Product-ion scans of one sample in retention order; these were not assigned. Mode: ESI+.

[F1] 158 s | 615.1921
274.0056 : 6
279.0906 : 9
301.0736 : 31
304.0838 : 5
323.0569 : 6
326.9438 : 5
328.9414 : 5
337.1047 : 100
338.1024 : 22
349.9764 : 5
372.0635 : 5
417.0144 : 5
424.0837 : 5
425.1659 : 7
466.9456 : 5
479.3456 : 5
483.0425 : 5
486.9582 : 5
490.5758 : 9
495.0098 : 5
504.8735 : 5
569.0260 : 5

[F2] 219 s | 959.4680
183.1497 : 26
211.1440 : 33
286.1759 : 100
287.1799 : 8
288.1844 : 8
385.2488 : 4
858.4207 : 5
858.8975 : 12
888.6600 : 5

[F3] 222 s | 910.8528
91.0595 : 12
120.0919 : 8
129.0580 : 8
161.0945 : 9
183.1495 : 30
189.0979 : 10
189.1233 : 30
190.1212 : 11
200.1375 : 8
211.1477 : 13
233.0747 : 8
233.1696 : 11
261.1610 : 16
286.1781 : 100
287.1801 : 27
385.2505 : 9
461.2703 : 8
680.3375 : 10
782.3296 : 9
787.9994 : 9
788.9072 : 8
854.2191 : 10

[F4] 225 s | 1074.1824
138.0580 : 5
183.1485 : 17
184.1504 : 6
211.1443 : 20
286.1730 : 100
287.1755 : 5
288.1976 : 5
420.2218 : 5
430.1961 : 5
473.6955 : 5
752.9460 : 5
775.3381 : 6
813.6906 : 6
834.0601 : 7
845.7155 : 13
896.0751 : 5
899.5245 : 7
902.4031 : 6
946.1210 : 5
978.8103 : 10
979.1375 : 5
1066.2667 : 5

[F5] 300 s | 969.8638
115.0878 : 17
120.0835 : 21
183.1482 : 84
195.1160 : 19
197.1264 : 17
198.1260 : 21
199.1360 : 17
201.1244 : 15
211.1465 : 58
217.1357 : 21
226.1178 : 100
243.1407 : 16
282.1794 : 19
309.1576 : 23
310.2139 : 15
323.1729 : 38
340.1664 : 16
354.1799 : 25
410.2393 : 18
470.2481 : 17
624.3697 : 27
716.3580 : 16

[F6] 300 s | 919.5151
115.0852 : 13
129.1030 : 11
136.0771 : 18
169.0967 : 11
169.1329 : 11
183.1480 : 51
198.1246 : 12
211.1435 : 40
226.1183 : 100
233.1282 : 14
245.1283 : 13
268.1596 : 12
323.1718 : 14
327.1687 : 13
340.1642 : 11
354.1818 : 18
410.2422 : 12
436.2515 : 22
453.2438 : 12
511.2841 : 11
624.3757 : 14
716.3552 : 18

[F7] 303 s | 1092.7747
115.0863 : 18
169.1359 : 11
183.1482 : 35
184.1530 : 11
197.1288 : 13
211.1436 : 48
217.1349 : 16
226.1181 : 100
227.1210 : 10
233.1290 : 12
245.1284 : 17
268.1673 : 13
282.1783 : 16
323.1684 : 20
340.1635 : 18
354.1825 : 10
367.2316 : 15
410.2349 : 14
436.2555 : 25
453.2463 : 15
713.3931 : 10
716.3643 : 13

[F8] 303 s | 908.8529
84.0458 : 25
101.0728 : 20
110.0720 : 21
129.1039 : 35
183.1496 : 41
197.1243 : 17
198.1255 : 22
199.1408 : 17
200.1404 : 16
211.1423 : 63
226.1176 : 100
226.1555 : 29
227.1160 : 22
260.1029 : 16
323.1695 : 19
354.1790 : 24
408.2562 : 20
410.2445 : 18
436.2576 : 18
470.2427 : 22
511.2894 : 22
624.3759 : 21

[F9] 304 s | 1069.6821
169.1337 : 15
183.1484 : 66
211.1439 : 37
212.1448 : 23
226.1185 : 100
226.1552 : 24
227.1220 : 15
261.1239 : 15
282.1811 : 16
309.1539 : 15
323.1719 : 26
325.1825 : 15
354.1736 : 17
436.2558 : 36
453.2424 : 20
511.2889 : 15
624.3696 : 24
640.3688 : 18
640.8773 : 19
697.3704 : 20
862.4744 : 17
1059.6194 : 17

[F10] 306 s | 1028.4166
86.0978 : 14
101.0747 : 15
183.1475 : 37
198.1227 : 23
211.1433 : 33
226.1187 : 100
227.1219 : 16
245.1302 : 23
298.1689 : 13
323.1693 : 19
336.1735 : 14
340.1646 : 21
354.1769 : 14
408.2489 : 18
415.2471 : 14
436.2534 : 24
470.2462 : 22
487.2503 : 14
577.3073 : 13
598.3035 : 25
624.3651 : 13
948.5446 : 13

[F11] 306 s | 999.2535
115.0852 : 23
169.1318 : 19
183.1483 : 55
198.1213 : 17
200.1393 : 15
211.1439 : 39
226.1185 : 100
227.1225 : 16
260.1067 : 14
268.1640 : 16
310.2105 : 19
323.1693 : 30
327.1649 : 22
354.1757 : 22
361.2087 : 14
410.2352 : 16
426.2361 : 13
436.2581 : 17
453.2435 : 23
624.3697 : 17
677.3896 : 14
716.3611 : 14

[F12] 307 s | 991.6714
101.0724 : 21
115.0866 : 20
136.0781 : 20
183.1475 : 64
198.1230 : 28
211.1440 : 32
217.1343 : 16
226.1183 : 100
226.1519 : 15
243.1454 : 18
282.1806 : 15
323.1707 : 27
325.1867 : 14
327.1652 : 17
340.1569 : 14
354.1761 : 24
436.2516 : 23
445.2436 : 14
507.2237 : 17
511.2837 : 19
640.3763 : 25
955.2877 : 14

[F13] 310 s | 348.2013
113.0592 : 100
114.0602 : 19
173.1323 : 6
220.0954 : 6
221.1216 : 11
227.2154 : 6
237.1057 : 8
252.0865 : 6
277.8174 : 7
287.1515 : 6
287.9445 : 7
291.1350 : 6
293.1277 : 11
298.1393 : 5
301.1324 : 6
331.2106 : 6
333.1673 : 7

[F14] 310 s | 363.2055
109.1005 : 5
149.0149 : 5
167.0193 : 5
183.0671 : 6
198.0119 : 7
201.0798 : 10
204.0815 : 4
219.0878 : 13
220.0941 : 7
221.1244 : 5
229.9159 : 4
235.0103 : 5
237.1005 : 100
241.0932 : 6
243.1003 : 5
255.1105 : 25
256.9228 : 4
261.1068 : 5
265.0911 : 4
307.0309 : 4
327.1811 : 5
363.2098 : 6

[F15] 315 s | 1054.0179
110.0715 : 20
169.1338 : 26
183.1483 : 51
184.1530 : 17
197.1312 : 22
203.1202 : 37
211.1416 : 39
226.1178 : 100
231.1136 : 18
242.1836 : 25
323.1698 : 38
327.1698 : 19
339.2023 : 19
354.1725 : 23
426.2387 : 26
436.2612 : 27
453.2455 : 24
470.2469 : 17
507.2258 : 20
511.2848 : 36
598.2983 : 18
624.3730 : 37

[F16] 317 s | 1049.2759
136.0763 : 17
169.1347 : 20
183.1495 : 40
211.1441 : 61
226.1180 : 100
227.1216 : 16
257.1267 : 17
260.1088 : 19
318.1432 : 23
323.1701 : 25
327.1740 : 19
339.1950 : 16
354.1781 : 19
367.2282 : 22
410.2349 : 22
436.2530 : 39
440.2452 : 20
453.2451 : 22
511.2838 : 19
624.3691 : 19
729.4113 : 18
776.4657 : 17

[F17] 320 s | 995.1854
115.0889 : 13
136.0767 : 11
183.1503 : 33
198.1321 : 29
207.1096 : 15
211.1454 : 28
226.1185 : 100
227.1066 : 14
268.1631 : 13
323.1725 : 22
324.2264 : 12
339.2025 : 13
340.1610 : 13
354.1870 : 13
363.1684 : 11
367.2354 : 16
408.2604 : 16
436.2471 : 17
473.2400 : 16
572.3385 : 12
624.3672 : 16
947.5394 : 12

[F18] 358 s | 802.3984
131.0039 : 10
152.0700 : 23
184.0777 : 14
188.0906 : 23
212.1398 : 8
220.0358 : 20
294.0843 : 10
337.2742 : 90
338.2737 : 38
339.2828 : 13
360.1812 : 8
368.1550 : 9
421.9175 : 7
538.2934 : 33
539.2968 : 22
556.3004 : 100
557.3119 : 33
568.3004 : 7
586.3118 : 16
591.0048 : 10
604.3146 : 23
802.4002 : 8

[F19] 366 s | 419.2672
211.1021 : 11
229.1100 : 14
247.1211 : 54
248.1255 : 7
265.1320 : 100
266.1352 : 8
283.1424 : 9
419.2679 : 5

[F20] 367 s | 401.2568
211.1010 : 7
229.1102 : 18
247.1211 : 48
248.1241 : 4
249.1535 : 9
265.1310 : 100
266.1355 : 12
283.1424 : 8

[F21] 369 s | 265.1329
133.0210 : 2
211.0992 : 18
229.1097 : 24
247.1202 : 59
248.1216 : 10
265.1312 : 100

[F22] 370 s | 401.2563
133.9724 : 5
211.0996 : 12
229.1096 : 10
233.0662 : 5
247.1209 : 72
248.1270 : 6
249.1568 : 7
265.1324 : 100
266.1349 : 14
283.1419 : 11
284.1408 : 4

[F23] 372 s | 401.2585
144.9903 : 4
205.0391 : 5
211.1023 : 18
229.1115 : 24
245.1040 : 4
247.0940 : 5
247.1222 : 49
247.2462 : 4
248.1253 : 5
248.9885 : 4
249.1541 : 16
250.2571 : 4
265.1319 : 100
266.1389 : 6
283.1426 : 13
309.1739 : 10
309.3847 : 4
327.2150 : 4
373.9730 : 5
385.2825 : 5

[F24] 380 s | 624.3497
337.2729 : 5
477.9891 : 6
540.0064 : 18
558.0181 : 4
622.0284 : 100

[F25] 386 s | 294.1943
77.0560 : 7
83.0032 : 7
85.0662 : 8
91.0574 : 11
103.0242 : 8
108.0532 : 7
109.0616 : 10
109.1049 : 8
112.0298 : 9
116.9872 : 14
131.0008 : 39
134.9985 : 12
145.0561 : 7
149.0119 : 26
153.0089 : 11
167.0231 : 34
179.0583 : 7
185.0313 : 11
239.1336 : 40
257.1429 : 44
275.1537 : 100
276.1564 : 7

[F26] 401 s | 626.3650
114.0540 : 5
136.0748 : 14
146.9713 : 6
172.1016 : 7
234.0550 : 13
308.0902 : 14
309.9664 : 7
339.2903 : 84
340.2932 : 14
351.1883 : 7
375.0253 : 5
407.4782 : 6
465.0746 : 5
540.0087 : 14
541.0032 : 7
542.0058 : 8
554.3243 : 12
560.0057 : 7
572.3320 : 21
622.0355 : 7
623.0305 : 100
624.0366 : 25

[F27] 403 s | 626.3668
123.0041 : 7
154.0879 : 10
167.9811 : 7
234.0497 : 7
280.1352 : 7
322.2119 : 7
323.2215 : 10
324.2174 : 9
334.1668 : 10
339.2884 : 27
340.2956 : 15
352.1767 : 7
356.0604 : 7
369.1967 : 10
477.9894 : 7
529.0820 : 7
541.0113 : 14
542.0106 : 12
604.0250 : 7
622.0258 : 10
623.0272 : 100
624.0406 : 35

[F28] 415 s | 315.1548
149.0593 : 6
165.0013 : 6
179.0488 : 4
207.0860 : 4
219.1734 : 6
239.1308 : 7
257.1400 : 19
267.0628 : 4
271.1030 : 9
275.1522 : 100
276.1542 : 16
291.1284 : 8
293.1640 : 36
309.1357 : 6
311.1718 : 4

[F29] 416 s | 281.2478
81.0752 : 7
107.0866 : 7
121.1011 : 8
149.0224 : 100
149.0509 : 6
150.0270 : 17
178.0013 : 5
180.0874 : 6
192.9359 : 6
201.0188 : 6
201.1198 : 5
212.0966 : 5
220.1828 : 5
221.2261 : 6
239.1456 : 13
241.1264 : 6
244.1380 : 5
257.1429 : 21
261.0026 : 5
261.1359 : 7
271.0891 : 6
275.1513 : 62

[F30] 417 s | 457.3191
239.1324 : 12
257.1430 : 21
275.1528 : 100
276.1554 : 14
277.1864 : 4
293.1640 : 46
294.1658 : 4
311.1761 : 6

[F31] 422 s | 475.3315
239.1325 : 14
257.1423 : 21
258.1454 : 4
275.1533 : 100
276.1522 : 6
293.1649 : 33
294.1700 : 8
311.1762 : 6
457.3160 : 5

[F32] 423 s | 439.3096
239.1324 : 16
257.1404 : 33
275.1532 : 100
276.1565 : 11
293.1632 : 67
294.1693 : 8
311.1752 : 8

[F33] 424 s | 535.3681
133.1005 : 8
189.0303 : 8
231.0957 : 7
253.0849 : 11
253.1130 : 10
264.2645 : 11
271.1192 : 7
273.1161 : 12
291.1255 : 44
309.1366 : 32
333.0875 : 7
335.1916 : 54
336.1884 : 16
337.2055 : 15
339.2308 : 8
350.1960 : 12
353.2010 : 100
354.2003 : 27
355.2141 : 13
356.2243 : 8
371.2131 : 20
457.0040 : 8

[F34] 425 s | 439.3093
165.0132 : 4
239.1311 : 25
257.1401 : 24
269.0382 : 6
275.1529 : 100
276.1600 : 14
293.1642 : 48
294.1672 : 6
335.1866 : 5
437.1958 : 5

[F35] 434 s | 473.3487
112.0293 : 16
123.1173 : 9
131.0013 : 23
149.0120 : 31
167.0220 : 53
211.2043 : 12
217.1266 : 54
223.0481 : 83
224.0523 : 10
267.1627 : 29
285.1735 : 35
285.2429 : 16
303.1849 : 100
304.1850 : 16
305.1867 : 9
321.1928 : 36
322.2233 : 45
322.7260 : 12
359.2089 : 71
360.2130 : 11
377.2218 : 43
378.2241 : 11

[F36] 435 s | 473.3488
112.0294 : 15
121.0306 : 5
131.0019 : 17
149.0115 : 33
167.0203 : 25
191.0254 : 6
211.2089 : 8
217.1270 : 23
223.0497 : 43
241.0645 : 6
267.1689 : 9
268.1798 : 6
285.1779 : 24
285.2432 : 9
286.1824 : 6
303.1833 : 100
303.3517 : 10
321.1912 : 26
322.2248 : 22
322.7329 : 8
359.2123 : 36
377.2218 : 28

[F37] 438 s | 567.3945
283.1621 : 12
285.1705 : 13
301.1678 : 24
302.1719 : 8
303.1830 : 100
321.1962 : 14
322.1954 : 8
339.2160 : 5
340.2226 : 4
359.2042 : 8
375.2441 : 7

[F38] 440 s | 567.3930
127.0076 : 8
149.0633 : 8
203.1622 : 9
259.0932 : 8
265.1425 : 7
267.1602 : 13
283.1507 : 11
284.1601 : 8
285.1756 : 19
295.1857 : 8
301.1711 : 19
303.1860 : 100
304.1836 : 17
305.1895 : 11
311.1854 : 8
315.1621 : 11
321.1960 : 21
336.0846 : 10
429.2305 : 8
439.1569 : 9
565.3238 : 8
567.3913 : 24

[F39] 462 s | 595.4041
317.1790 : 71
318.1822 : 10
335.1901 : 100
336.1934 : 16

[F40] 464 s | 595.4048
317.1787 : 69
318.1833 : 14
335.1903 : 100
336.1927 : 21
337.1915 : 4

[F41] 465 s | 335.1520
109.1088 : 12
122.9750 : 15
132.9915 : 17
149.0119 : 13
153.9963 : 10
158.9931 : 14
165.0048 : 15
168.9792 : 16
174.9935 : 16
175.0141 : 17
185.0053 : 11
189.0111 : 10
189.0409 : 12
190.9958 : 13
213.0182 : 12
226.0457 : 10
241.0573 : 9
281.1031 : 9
317.1783 : 100
318.1831 : 29
333.1451 : 9
333.1703 : 9

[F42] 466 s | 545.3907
264.2686 : 4
317.1794 : 60
318.1825 : 23
319.1855 : 6
335.1898 : 100
336.1919 : 22
353.1960 : 4

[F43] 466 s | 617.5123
165.0903 : 14
167.0215 : 13
171.1213 : 12
207.0943 : 12
313.2786 : 25
335.1839 : 16
337.1540 : 14
337.2182 : 16
339.2287 : 14
339.2964 : 17
341.1774 : 30
342.1871 : 15
351.9580 : 14
373.9797 : 12
393.9735 : 14
436.9989 : 12
475.9913 : 18
477.9797 : 19
539.9999 : 39
558.0228 : 27
614.0312 : 12
617.5115 : 100

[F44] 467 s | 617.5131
119.0515 : 8
184.0751 : 30
200.9467 : 8
227.0393 : 9
313.2757 : 12
317.1747 : 31
318.1916 : 9
323.2030 : 9
332.1588 : 10
335.1847 : 8
337.1978 : 17
341.1995 : 13
342.1864 : 8
359.1822 : 8
361.2686 : 9
411.9790 : 8
413.9734 : 12
456.0079 : 9
477.9939 : 11
540.0089 : 18
558.0047 : 19
617.5156 : 100

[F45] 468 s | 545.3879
317.1789 : 79
318.1795 : 17
319.1850 : 7
335.1899 : 100
336.1947 : 21
337.1942 : 6
353.2005 : 5

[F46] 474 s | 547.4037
293.1797 : 30
294.1819 : 7
311.1895 : 91
312.1922 : 14
313.1989 : 8
329.2011 : 100
330.2034 : 18

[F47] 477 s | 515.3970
103.0233 : 10
112.0281 : 30
131.0020 : 17
149.0111 : 27
167.0214 : 41
185.0366 : 10
223.0496 : 78
231.1425 : 54
233.1378 : 11
239.2366 : 9
295.1947 : 18
313.2032 : 50
313.2738 : 11
331.2153 : 100
332.2179 : 13
349.2292 : 17
350.2571 : 90
350.7577 : 51
387.2394 : 41
388.2489 : 15
405.2520 : 28
406.2597 : 13

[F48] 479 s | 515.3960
124.1196 : 10
131.0016 : 12
149.0125 : 18
167.0241 : 29
190.0328 : 12
223.0464 : 67
231.1428 : 75
240.1500 : 19
295.1951 : 34
313.2041 : 48
313.2751 : 22
313.3141 : 12
331.2155 : 73
332.2175 : 26
349.2235 : 22
350.2579 : 100
350.7555 : 37
351.2715 : 10
387.2415 : 80
388.2384 : 9
405.2522 : 59
406.2644 : 15

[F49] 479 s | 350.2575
112.0348 : 9
131.0005 : 8
134.9970 : 8
137.1289 : 8
144.9961 : 7
149.0107 : 7
161.0135 : 6
161.0545 : 8
167.0273 : 19
185.0128 : 9
199.0263 : 7
203.0258 : 12
219.2002 : 7
223.0459 : 9
239.2352 : 10
295.1979 : 16
311.1890 : 12
313.2118 : 11
313.2760 : 19
329.1929 : 7
331.2151 : 100
332.2140 : 24

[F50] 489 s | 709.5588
184.0729 : 5
353.2666 : 45
354.2669 : 12
379.2812 : 100
380.2859 : 24

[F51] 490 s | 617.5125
174.9862 : 6
189.0076 : 13
199.0249 : 7
211.0083 : 6
213.0418 : 10
225.0433 : 8
264.2685 : 6
265.0835 : 5
313.2721 : 12
333.1317 : 7
333.1575 : 6
334.1701 : 19
335.1665 : 40
336.1639 : 7
337.1681 : 43
337.2023 : 13
339.1644 : 14
340.1680 : 5
352.1675 : 6
353.1710 : 8
540.0065 : 21
617.5141 : 100

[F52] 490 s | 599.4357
319.1946 : 25
320.1953 : 5
337.2048 : 100
338.2076 : 16
355.2147 : 23

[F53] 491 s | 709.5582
184.0735 : 14
337.1661 : 5
339.1656 : 5
353.2658 : 39
354.2693 : 9
379.2809 : 100
380.2849 : 17
381.2890 : 5
426.3242 : 6
427.8183 : 4

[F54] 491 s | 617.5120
170.9948 : 6
189.0115 : 8
191.0004 : 5
199.0262 : 10
203.0207 : 4
269.1138 : 4
333.1543 : 7
334.1693 : 24
335.1684 : 39
336.1620 : 6
337.1689 : 28
338.1703 : 11
339.1503 : 6
339.2960 : 9
351.1598 : 8
352.1784 : 11
353.1816 : 6
354.1954 : 5
477.9889 : 5
540.0089 : 10
558.0298 : 5
617.5103 : 100

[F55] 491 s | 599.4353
319.1938 : 32
320.2042 : 6
321.2228 : 5
337.2058 : 100
338.2071 : 22
355.2158 : 16

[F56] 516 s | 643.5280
148.0440 : 4
155.0144 : 3
184.0722 : 8
271.9627 : 3
316.9030 : 3
340.2188 : 3
361.1810 : 4
362.2709 : 6
364.1402 : 4
421.2873 : 4
437.8911 : 3
483.2735 : 4
511.0058 : 4
641.4368 : 18
641.9350 : 14
643.5301 : 100

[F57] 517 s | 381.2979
131.0023 : 27
140.9851 : 20
142.9991 : 23
144.9936 : 20
149.0126 : 21
153.0179 : 20
156.9837 : 18
157.0182 : 14
167.0369 : 18
169.0227 : 14
170.9949 : 28
171.0352 : 15
174.9917 : 45
176.9868 : 26
181.0515 : 28
185.0101 : 61
189.0058 : 100
191.0018 : 26
195.0706 : 19
199.0241 : 25
203.0226 : 32
381.2989 : 22

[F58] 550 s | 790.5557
184.0737 : 100
185.0768 : 9
603.5348 : 21
604.5374 : 12
605.5510 : 8

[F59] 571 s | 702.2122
149.0459 : 10
167.0552 : 11
184.0726 : 100
223.0632 : 47
225.0428 : 34
281.0513 : 17
285.0105 : 34
287.0077 : 7
297.0839 : 14
299.0616 : 43
300.0634 : 15
303.0208 : 16
341.0149 : 17
355.0721 : 68
356.0717 : 35
357.0667 : 12
359.0275 : 49
360.0291 : 20
371.1006 : 17
373.0870 : 16
374.0826 : 8
429.0927 : 15

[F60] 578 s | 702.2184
163.1525 : 8
184.0734 : 100
185.0813 : 10
219.1783 : 9
223.0616 : 13
225.0448 : 8
279.2690 : 15
284.2975 : 9
285.0084 : 16
299.0671 : 17
303.0206 : 9
337.2720 : 54
338.2774 : 11
339.2876 : 30
355.0717 : 41
359.0268 : 23
360.0307 : 7
364.2639 : 11
365.2594 : 11
371.1076 : 12
373.0929 : 12
560.5084 : 9

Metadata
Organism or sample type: Homo sapiens
Acquired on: maXis
Extract: methanol-water (4:1)
Material: breast milk
Clinical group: healthy
Method: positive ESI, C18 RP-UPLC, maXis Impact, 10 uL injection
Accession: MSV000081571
